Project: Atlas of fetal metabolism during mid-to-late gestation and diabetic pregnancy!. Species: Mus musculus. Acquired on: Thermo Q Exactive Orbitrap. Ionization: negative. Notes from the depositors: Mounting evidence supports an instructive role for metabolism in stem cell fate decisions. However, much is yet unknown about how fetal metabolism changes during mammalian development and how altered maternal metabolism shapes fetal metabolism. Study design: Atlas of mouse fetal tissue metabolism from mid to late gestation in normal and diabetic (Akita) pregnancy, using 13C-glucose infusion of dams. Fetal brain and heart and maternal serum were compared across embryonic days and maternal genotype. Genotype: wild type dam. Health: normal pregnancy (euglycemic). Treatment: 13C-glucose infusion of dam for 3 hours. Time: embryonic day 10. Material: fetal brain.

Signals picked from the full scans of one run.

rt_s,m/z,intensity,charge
23,94.9792,7.6e5,-
83,885.5473,1.8e6,1
83,786.5272,3.9e5,-
83,760.5120,3.6e5,-
83,834.5264,3.5e5,-
83,810.5272,3.3e5,-
86,883.5328,1.3e6,1
86,764.5225,5.0e5,1
86,748.5259,3.7e5,-
89,485.2811,1.7e8,1
89,547.2814,4.9e7,1
89,697.2897,4.9e6,1
89,653.2997,1.8e6,1
89,283.2763,1.2e6,-
89,484.9977,1.0e6,-
89,283.3192,9.1e5,-
89,794.5517,6.1e5,1
89,470.2552,5.6e5,1
89,337.3107,5.0e5,-
89,842.5527,4.7e5,1
89,409.3104,4.7e5,1
89,283.1974,4.3e5,-
89,284.1396,4.1e5,-
89,843.5904,4.1e5,-
89,790.5233,3.7e5,1
89,121.3211,3.7e5,-
89,469.2482,3.5e5,-
92,325.1834,1.3e7,1
92,311.1680,1.2e7,1
92,281.2482,7.7e6,1
92,339.1989,7.3e6,1
92,297.1522,3.5e6,1
92,269.2482,3.2e6,1
92,265.1474,2.1e6,1
92,255.1870,1.4e6,1
92,255.2434,1.4e6,-
92,820.5690,1.3e6,1
92,818.5537,1.3e6,1
92,275.1680,1.2e6,-
92,279.2328,8.3e5,1
